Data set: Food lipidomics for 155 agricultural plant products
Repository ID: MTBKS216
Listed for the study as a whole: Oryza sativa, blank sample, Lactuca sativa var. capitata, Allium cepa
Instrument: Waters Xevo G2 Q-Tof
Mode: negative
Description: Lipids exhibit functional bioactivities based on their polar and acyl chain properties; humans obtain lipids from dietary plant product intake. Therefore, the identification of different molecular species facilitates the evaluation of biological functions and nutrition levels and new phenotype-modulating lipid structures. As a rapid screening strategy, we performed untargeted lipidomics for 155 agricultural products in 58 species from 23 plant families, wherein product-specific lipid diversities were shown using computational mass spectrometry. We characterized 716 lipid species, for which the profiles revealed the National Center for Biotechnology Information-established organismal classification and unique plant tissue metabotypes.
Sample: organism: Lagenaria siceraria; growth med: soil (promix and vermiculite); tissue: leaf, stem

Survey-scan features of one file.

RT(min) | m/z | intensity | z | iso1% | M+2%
11.53 | 937.545 | 2.1e2 | - | - | -
11.53 | 158.896 | 2.1e2 | - | - | -
11.54 | 756.447 | 2.8e2 | - | - | -
11.54 | 732.460 | 2.6e2 | - | - | -
11.54 | 754.438 | 2.1e2 | - | - | -
11.54 | 144.881 | 1.9e2 | - | - | -
11.55 | 937.535 | 3.6e2 | - | - | -
11.55 | 197.806 | 6.2e2 | - | - | -
11.55 | 320.714 | 3.8e2 | - | - | -
11.56 | 142.883 | 3.1e2 | - | - | -
11.56 | 113.000 | 2.0e2 | - | - | -
11.56 | 322.716 | 4.6e2 | - | - | -
11.56 | 199.804 | 4.5e2 | - | - | -
11.56 | 144.879 | 3.2e2 | - | - | -
11.57 | 146.964 | 3.8e2 | - | - | -
11.57 | 101.935 | 2.3e2 | - | - | -
11.57 | 102.938 | 2.0e2 | - | - | -
11.57 | 182.847 | 3.0e2 | - | - | -
11.58 | 134.037 | 2.4e2 | - | - | -
11.58 | 693.456 | 5.6e2 | - | - | -
11.59 | 137.024 | 2.2e2 | - | - | -
11.59 | 699.497 | 2.2e2 | - | - | -
11.59 | 159.978 | 2.4e2 | - | - | -
11.60 | 695.460 | 6.0e2 | - | - | -
11.60 | 144.879 | 6.7e2 | - | - | -
11.60 | 691.439 | 3.8e2 | - | - | -
11.61 | 106.039 | 3.4e2 | - | - | -
11.61 | 109.034 | 5.8e2 | - | - | -
11.61 | 672.463 | 4.5e2 | - | - | -
11.61 | 324.715 | 2.7e2 | - | - | -
11.61 | 123.057 | 2.7e2 | - | - | -
11.61 | 144.056 | 2.6e2 | - | - | -
11.61 | 257.820 | 2.4e2 | - | - | -
11.62 | 195.811 | 5.5e2 | - | - | -
11.62 | 696.480 | 1.9e2 | - | - | -
11.62 | 299.202 | 5.1e2 | - | - | -
11.63 | 697.474 | 2.6e2 | - | - | -
11.63 | 255.824 | 2.0e2 | - | - | -
11.64 | 195.810 | 5.5e2 | - | - | -
11.64 | 257.821 | 2.9e2 | - | - | -
11.64 | 197.810 | 7.1e2 | - | - | -
11.64 | 146.969 | 6.2e2 | - | - | -
11.64 | 187.942 | 2.6e2 | - | - | -
11.65 | 697.486 | 2.2e2 | - | - | -
11.66 | 199.805 | 3.3e2 | - | - | -
11.66 | 732.452 | 3.0e2 | - | - | -
11.66 | 756.449 | 2.7e2 | - | - | -
11.66 | 670.463 | 4.5e2 | - | - | -
11.66 | 754.419 | 2.2e2 | - | - | -
11.67 | 195.814 | 2.9e2 | - | - | -
11.67 | 160.889 | 2.5e2 | - | - | -
11.67 | 221.847 | 2.6e2 | - | - | -
11.67 | 182.840 | 2.1e2 | - | - | -
11.68 | 672.477 | 3.0e2 | - | - | -
11.68 | 106.039 | 1.9e2 | - | - | -
11.68 | 691.441 | 4.5e2 | - | - | -
11.68 | 123.055 | 3.7e2 | - | - | -
11.68 | 937.542 | 4.6e2 | 1 | 84 | -
11.68 | 320.721 | 3.2e2 | - | - | -
11.68 | 696.471 | 3.1e2 | - | - | -
11.69 | 694.457 | 2.7e2 | - | - | -
11.69 | 937.532 | 4.8e2 | - | - | -
11.70 | 951.525 | 2.7e2 | - | - | -
11.70 | 180.843 | 7.3e2 | - | - | -
11.70 | 199.808 | 3.0e2 | - | - | -
11.71 | 299.201 | 7.6e2 | - | - | -
11.71 | 697.475 | 4.6e2 | - | - | -
11.71 | 692.447 | 1.9e2 | - | - | -
11.71 | 139.011 | 1.9e2 | - | - | -
11.71 | 734.470 | 2.2e2 | - | - | -
11.73 | 124.050 | 2.7e2 | - | - | -
11.73 | 320.716 | 2.6e2 | - | - | -
11.73 | 187.939 | 4.1e2 | - | - | -
11.73 | 758.477 | 2.0e2 | - | - | -
11.73 | 694.465 | 2.8e2 | - | - | -
11.74 | 670.462 | 6.8e2 | - | - | -
11.74 | 322.719 | 3.3e2 | - | - | -
11.74 | 123.059 | 2.1e2 | - | - | -
11.74 | 127.051 | 2.5e2 | - | - | -
11.75 | 146.965 | 5.9e2 | - | - | -
11.75 | 673.481 | 2.0e2 | - | - | -
11.75 | 769.387 | 1.9e2 | - | - | -
11.75 | 697.488 | 2.9e2 | - | - | -
11.76 | 299.204 | 4.8e2 | - | - | -
11.76 | 691.439 | 2.4e2 | 1 | 60 | -
11.76 | 119.948 | 2.1e2 | - | - | -
11.77 | 221.845 | 2.3e2 | - | - | -
11.77 | 243.903 | 2.1e2 | - | - | -
11.77 | 136.051 | 1.9e2 | - | - | -
11.77 | 672.482 | 3.5e2 | - | - | -
11.77 | 694.445 | 2.0e2 | - | - | -
11.78 | 320.721 | 6.3e2 | - | - | -
11.78 | 199.808 | 2.4e2 | - | - | -
11.79 | 732.449 | 2.3e2 | 1 | 67 | -
11.79 | 197.810 | 6.5e2 | - | - | -
11.80 | 161.889 | 2.9e2 | - | - | -
11.80 | 938.550 | 2.7e2 | - | - | -
11.80 | 694.456 | 2.3e2 | - | - | -
11.80 | 144.882 | 4.3e2 | - | - | -
11.80 | 672.466 | 3.3e2 | - | - | -
11.80 | 162.893 | 2.7e2 | - | - | -
11.81 | 142.882 | 3.5e2 | - | - | -
11.81 | 696.473 | 2.3e2 | - | - | -
11.81 | 221.842 | 2.1e2 | - | - | -
11.81 | 693.453 | 5.5e2 | - | - | -
11.81 | 130.038 | 2.3e2 | - | - | -
11.81 | 324.718 | 2.3e2 | - | - | -
11.82 | 670.464 | 4.6e2 | - | - | -
11.82 | 124.055 | 1.9e2 | - | - | -
11.83 | 695.470 | 4.0e2 | - | - | -
11.83 | 324.712 | 3.0e2 | - | - | -
11.84 | 694.459 | 3.3e2 | - | - | -
11.84 | 101.935 | 2.8e2 | - | - | -
11.84 | 195.812 | 3.5e2 | - | - | -
11.84 | 756.447 | 3.2e2 | - | - | -
11.84 | 106.038 | 3.0e2 | - | - | -
11.84 | 106.045 | 2.7e2 | - | - | -
11.84 | 162.895 | 2.5e2 | - | - | -
11.84 | 136.051 | 2.9e2 | - | - | -
11.84 | 732.454 | 2.3e2 | - | - | -
11.85 | 130.040 | 4.0e2 | - | - | -
11.85 | 142.882 | 2.4e2 | - | - | -
11.86 | 127.051 | 2.6e2 | - | - | -
11.86 | 109.040 | 7.2e2 | - | - | -
11.86 | 693.449 | 7.1e2 | - | - | -
11.86 | 322.720 | 6.0e2 | - | - | -
11.86 | 672.464 | 3.3e2 | - | - | -
11.86 | 758.470 | 1.9e2 | - | - | -
11.87 | 697.487 | 2.6e2 | - | - | -
11.87 | 951.522 | 2.2e2 | - | - | -
11.87 | 673.479 | 2.4e2 | - | - | -
11.87 | 122.036 | 1.9e2 | - | - | -
11.88 | 937.531 | 3.7e2 | - | - | -
11.88 | 320.720 | 3.2e2 | - | - | -
11.88 | 120.058 | 2.1e2 | - | - | -
11.89 | 691.441 | 5.0e2 | - | - | -
11.89 | 127.047 | 3.1e2 | - | - | -
11.90 | 756.448 | 2.6e2 | - | - | -
11.90 | 123.059 | 2.2e2 | - | - | -
11.90 | 299.204 | 5.1e2 | - | - | -
11.90 | 137.036 | 2.8e2 | - | - | -
11.91 | 142.882 | 3.6e2 | - | - | -
11.91 | 692.438 | 2.0e2 | - | - | -
11.92 | 693.455 | 5.4e2 | - | - | -
11.93 | 322.716 | 4.5e2 | - | - | -
11.93 | 754.443 | 2.5e2 | - | - | -
11.93 | 756.433 | 2.2e2 | - | - | -
11.94 | 137.008 | 2.8e2 | - | - | -
11.94 | 146.965 | 5.2e2 | - | - | -
11.94 | 123.056 | 4.0e2 | - | - | -
11.94 | 693.452 | 6.4e2 | - | - | -
11.94 | 692.449 | 2.7e2 | - | - | -
11.95 | 158.978 | 7.4e2 | - | - | -
11.95 | 299.197 | 5.8e2 | - | - | -
11.95 | 195.813 | 4.3e2 | - | - | -
11.95 | 954.542 | 2.4e2 | - | - | -
11.96 | 695.464 | 4.6e2 | - | - | -
11.96 | 699.502 | 2.2e2 | - | - | -
11.97 | 286.763 | 2.3e2 | - | - | -
11.97 | 732.456 | 4.2e2 | - | - | -
11.97 | 756.444 | 2.4e2 | - | - | -
11.97 | 137.035 | 2.4e2 | - | - | -
11.97 | 134.037 | 2.3e2 | - | - | -
11.98 | 754.426 | 3.5e2 | - | - | -
11.98 | 219.848 | 3.4e2 | - | - | -
11.98 | 692.435 | 2.2e2 | - | - | -
11.98 | 136.054 | 3.5e2 | - | - | -
11.99 | 123.061 | 2.5e2 | - | - | -
11.99 | 221.844 | 2.4e2 | - | - | -
11.99 | 261.895 | 2.2e2 | - | - | -
12.00 | 142.885 | 4.6e2 | - | - | -
12.00 | 124.049 | 3.1e2 | - | - | -
12.00 | 219.844 | 3.8e2 | - | - | -
12.00 | 937.543 | 3.0e2 | - | - | -
12.00 | 136.048 | 2.3e2 | - | - | -
12.01 | 691.444 | 6.5e2 | - | - | -
12.01 | 187.942 | 2.6e2 | - | - | -
12.01 | 670.456 | 7.0e2 | - | - | -
12.02 | 231.934 | 3.1e2 | - | - | -
12.02 | 199.805 | 2.2e2 | - | - | -
12.02 | 106.043 | 2.1e2 | - | - | -
12.03 | 693.462 | 4.9e2 | - | - | -
12.04 | 299.197 | 4.6e2 | - | - | -
12.04 | 324.718 | 3.8e2 | - | - | -
12.04 | 758.462 | 2.7e2 | - | - | -
12.04 | 757.444 | 2.0e2 | - | - | -
12.04 | 134.037 | 2.0e2 | - | - | -
12.05 | 197.807 | 4.6e2 | - | - | -
12.05 | 755.452 | 3.4e2 | - | - | -
12.06 | 695.473 | 3.8e2 | - | - | -
12.06 | 697.486 | 2.6e2 | - | - | -
12.06 | 670.446 | 4.4e2 | - | - | -
12.07 | 243.903 | 1.9e2 | - | - | -
12.07 | 691.431 | 6.4e2 | - | - | -
12.07 | 754.426 | 4.1e2 | - | - | -
12.07 | 320.716 | 3.0e2 | - | - | -
12.09 | 299.202 | 5.4e2 | - | - | -
12.09 | 672.478 | 3.5e2 | - | - | -
12.09 | 732.449 | 2.8e2 | - | - | -
12.09 | 107.024 | 2.1e2 | - | - | -
12.09 | 195.812 | 4.4e2 | - | - | -
12.10 | 694.454 | 3.5e2 | - | - | -
12.10 | 245.946 | 1.9e2 | - | - | -
12.10 | 696.471 | 2.7e2 | - | - | -
12.12 | 693.450 | 6.1e2 | - | - | -
12.12 | 756.435 | 2.0e2 | - | - | -
12.12 | 134.036 | 5.9e2 | - | - | -
12.12 | 937.531 | 4.5e2 | - | - | -
12.12 | 695.477 | 3.3e2 | - | - | -
12.12 | 300.204 | 2.7e2 | - | - | -
12.12 | 492.112 | 2.4e2 | - | - | -
12.12 | 123.058 | 2.0e2 | - | - | -
12.13 | 691.436 | 4.0e2 | - | - | -
12.13 | 322.720 | 3.4e2 | - | - | -
12.13 | 697.487 | 2.5e2 | - | - | -
12.15 | 142.884 | 3.2e2 | - | - | -
12.16 | 197.809 | 6.3e2 | - | - | -
12.16 | 322.714 | 4.2e2 | - | - | -
12.16 | 221.842 | 3.2e2 | - | - | -
12.16 | 134.039 | 2.2e2 | - | - | -
12.16 | 670.455 | 5.6e2 | - | - | -
12.16 | 754.444 | 2.6e2 | - | - | -
12.16 | 199.799 | 2.5e2 | - | - | -
12.16 | 195.809 | 4.4e2 | - | - | -
12.17 | 695.472 | 4.0e2 | - | - | -
12.17 | 199.806 | 2.8e2 | - | - | -
12.17 | 121.043 | 3.6e2 | - | - | -
12.18 | 144.884 | 3.3e2 | - | - | -
12.18 | 968.511 | 2.1e2 | - | - | -
12.18 | 261.893 | 1.9e2 | - | - | -
12.18 | 694.455 | 2.8e2 | - | - | -
12.19 | 123.059 | 2.3e2 | - | - | -
12.20 | 137.029 | 2.2e2 | - | - | -
12.20 | 106.040 | 2.1e2 | - | - | -
12.20 | 195.811 | 5.1e2 | - | - | -
12.20 | 144.879 | 3.3e2 | - | - | -
12.20 | 182.839 | 2.0e2 | - | - | -
12.21 | 692.444 | 3.1e2 | - | - | -
12.21 | 697.488 | 2.7e2 | - | - | -
12.21 | 485.295 | 2.1e2 | - | - | -
12.21 | 732.458 | 2.1e2 | - | - | -
12.21 | 696.470 | 2.5e2 | - | - | -
12.21 | 733.447 | 2.0e2 | - | - | -
12.22 | 257.819 | 3.6e2 | - | - | -
12.22 | 756.457 | 3.5e2 | - | - | -
12.22 | 187.945 | 2.8e2 | - | - | -
12.22 | 219.847 | 3.4e2 | - | - | -
12.23 | 107.025 | 1.9e2 | - | - | -
12.24 | 670.460 | 5.5e2 | - | - | -
12.24 | 320.716 | 2.9e2 | - | - | -
12.24 | 300.203 | 2.2e2 | - | - | -
12.24 | 106.042 | 2.2e2 | - | - | -
12.25 | 123.056 | 2.6e2 | - | - | -
12.25 | 729.428 | 1.9e2 | - | - | -
12.26 | 146.967 | 5.7e2 | - | - | -
12.26 | 694.461 | 2.5e2 | - | - | -
12.26 | 732.452 | 3.5e2 | - | - | -
12.26 | 951.506 | 2.7e2 | - | - | -
12.26 | 199.809 | 2.7e2 | - | - | -
12.26 | 146.883 | 2.0e2 | - | - | -
12.26 | 952.533 | 3.2e2 | - | - | -
12.26 | 953.518 | 3.0e2 | - | - | -
12.26 | 134.038 | 2.3e2 | - | - | -
12.27 | 432.621 | 1.9e2 | - | - | -
12.28 | 195.816 | 3.9e2 | - | - | -
12.28 | 243.903 | 2.3e2 | - | - | -
12.28 | 492.114 | 2.5e2 | - | - | -
12.28 | 106.039 | 3.6e2 | - | - | -
12.28 | 159.972 | 2.7e2 | - | - | -
12.28 | 672.471 | 2.6e2 | - | - | -
12.28 | 199.805 | 1.9e2 | - | - | -
12.29 | 695.462 | 6.6e2 | - | - | -
12.29 | 139.018 | 3.3e2 | - | - | -
12.29 | 691.433 | 3.0e2 | 1 | 69 | -
12.30 | 320.717 | 3.8e2 | - | - | -
12.30 | 952.516 | 2.0e2 | - | - | -
12.30 | 695.468 | 6.4e2 | - | - | -
12.30 | 142.879 | 3.5e2 | - | - | -
12.31 | 195.812 | 5.2e2 | - | - | -
12.31 | 322.715 | 4.3e2 | - | - | -
12.33 | 319.227 | 2.8e2 | - | - | -
12.33 | 694.453 | 2.3e2 | - | - | -
12.34 | 136.051 | 2.9e2 | - | - | -
12.35 | 299.208 | 5.1e2 | - | - | -
12.35 | 695.459 | 4.9e2 | - | - | -
12.35 | 485.283 | 2.6e2 | - | - | -
12.35 | 185.874 | 2.5e2 | - | - | -
12.35 | 150.066 | 2.2e2 | - | - | -
12.35 | 951.505 | 2.0e2 | - | - | -
12.35 | 138.018 | 2.0e2 | - | - | -
12.35 | 219.842 | 3.7e2 | - | - | -
12.35 | 124.051 | 1.9e2 | - | - | -
12.35 | 670.462 | 4.0e2 | - | - | -
12.36 | 694.464 | 4.2e2 | - | - | -
12.36 | 199.811 | 3.3e2 | - | - | -
12.36 | 187.944 | 2.1e2 | - | - | -
12.37 | 146.969 | 3.1e2 | - | - | -
12.37 | 146.966 | 3.8e2 | - | - | -
12.37 | 320.717 | 4.5e2 | - | - | -
12.37 | 732.444 | 3.3e2 | - | - | -
12.38 | 162.895 | 2.0e2 | - | - | -
12.38 | 670.454 | 7.0e2 | - | - | -
12.39 | 695.468 | 4.9e2 | - | - | -
12.39 | 754.443 | 2.1e2 | - | - | -
12.40 | 693.456 | 5.8e2 | - | - | -
12.40 | 691.435 | 4.2e2 | - | - | -
12.40 | 124.055 | 3.0e2 | - | - | -
12.40 | 299.205 | 3.5e2 | - | - | -
12.41 | 158.975 | 6.3e2 | - | - | -
12.42 | 136.050 | 3.7e2 | - | - | -
12.42 | 691.451 | 3.5e2 | - | - | -
12.42 | 106.039 | 2.3e2 | - | - | -
12.42 | 255.822 | 2.2e2 | - | - | -
12.42 | 197.810 | 5.4e2 | - | - | -
12.42 | 127.056 | 2.1e2 | - | - | -
12.43 | 322.720 | 5.5e2 | - | - | -
12.43 | 219.849 | 3.8e2 | - | - | -
12.43 | 938.528 | 2.0e2 | - | - | -
12.43 | 492.110 | 2.0e2 | - | - | -
12.43 | 107.025 | 2.2e2 | - | - | -
12.44 | 693.459 | 6.1e2 | 1 | 40 | -
12.44 | 696.473 | 3.3e2 | - | - | -
12.44 | 756.448 | 3.0e2 | - | - | -
12.44 | 142.882 | 3.0e2 | - | - | -
12.44 | 180.856 | 2.0e2 | - | - | -
12.45 | 755.432 | 1.9e2 | - | - | -
12.45 | 159.979 | 2.1e2 | - | - | -
12.45 | 691.435 | 5.2e2 | - | - | -
12.45 | 197.806 | 5.1e2 | - | - | -
12.45 | 732.446 | 4.0e2 | - | - | -
12.45 | 937.533 | 2.6e2 | - | - | -
12.45 | 243.958 | 2.6e2 | - | - | -
12.46 | 243.902 | 2.3e2 | - | - | -
12.46 | 257.822 | 2.2e2 | - | - | -
12.46 | 324.717 | 2.4e2 | - | - | -
12.47 | 754.430 | 3.5e2 | - | - | -
12.47 | 197.809 | 6.7e2 | - | - | -
12.47 | 697.484 | 3.9e2 | - | - | -
12.47 | 182.839 | 2.3e2 | - | - | -
12.47 | 137.034 | 2.2e2 | - | - | -
12.48 | 693.447 | 5.2e2 | 1 | 67 | -
12.48 | 672.462 | 4.4e2 | - | - | -
12.48 | 122.036 | 2.0e2 | - | - | -
12.49 | 123.057 | 2.4e2 | - | - | -
12.49 | 734.462 | 2.3e2 | - | - | -
12.49 | 320.722 | 3.9e2 | - | - | -
12.50 | 670.458 | 4.9e2 | - | - | -
12.50 | 732.460 | 4.5e2 | - | - | -
12.50 | 124.049 | 3.4e2 | - | - | -
12.50 | 696.460 | 4.4e2 | - | - | -
12.50 | 697.481 | 3.0e2 | - | - | -
12.51 | 691.433 | 3.7e2 | - | - | -
12.51 | 322.715 | 3.2e2 | - | - | -
12.51 | 937.555 | 2.3e2 | - | - | -
12.51 | 159.980 | 2.2e2 | - | - | -
12.51 | 199.806 | 4.3e2 | - | - | -
12.52 | 485.283 | 3.1e2 | - | - | -
12.53 | 197.811 | 4.8e2 | - | - | -
12.53 | 219.846 | 3.6e2 | - | - | -
12.53 | 136.053 | 2.8e2 | - | - | -
12.53 | 134.034 | 3.6e2 | - | - | -
12.53 | 322.718 | 3.8e2 | - | - | -
12.53 | 106.041 | 1.9e2 | - | - | -
12.54 | 729.420 | 2.6e2 | - | - | -
12.54 | 150.069 | 2.3e2 | - | - | -
12.54 | 320.718 | 3.8e2 | - | - | -
12.55 | 694.448 | 4.9e2 | - | - | -
12.55 | 691.434 | 3.9e2 | - | - | -
12.55 | 119.945 | 2.8e2 | - | - | -
12.55 | 195.815 | 6.4e2 | - | - | -
12.56 | 937.531 | 5.4e2 | - | - | -
12.56 | 197.805 | 3.0e2 | - | - | -
12.56 | 124.053 | 2.7e2 | - | - | -
12.56 | 734.471 | 2.4e2 | - | - | -
12.57 | 697.483 | 3.9e2 | - | - | -
12.57 | 692.451 | 2.7e2 | - | - | -
12.57 | 181.941 | 2.0e2 | - | - | -
12.58 | 732.455 | 2.2e2 | - | - | -
12.58 | 696.478 | 2.2e2 | - | - | -
12.58 | 142.887 | 2.1e2 | - | - | -
12.58 | 670.455 | 3.1e2 | - | - | -
12.58 | 106.041 | 2.9e2 | - | - | -
12.59 | 693.448 | 5.7e2 | - | - | -
12.59 | 760.473 | 2.4e2 | - | - | -
12.59 | 144.881 | 4.3e2 | - | - | -
12.59 | 320.709 | 4.2e2 | - | - | -
12.59 | 142.882 | 3.9e2 | - | - | -
12.59 | 733.459 | 3.4e2 | - | - | -
12.60 | 124.052 | 1.9e2 | - | - | -
12.60 | 729.430 | 3.2e2 | - | - | -
12.60 | 159.980 | 1.9e2 | - | - | -
12.61 | 693.458 | 6.7e2 | - | - | -
12.62 | 732.431 | 4.4e2 | - | - | -
12.62 | 243.899 | 3.5e2 | - | - | -
12.62 | 322.723 | 2.3e2 | - | - | -
12.63 | 122.036 | 2.1e2 | - | - | -
12.63 | 494.115 | 1.9e2 | - | - | -
12.63 | 106.038 | 3.4e2 | - | - | -
12.63 | 732.456 | 2.9e2 | - | - | -
12.63 | 137.008 | 2.0e2 | - | - | -
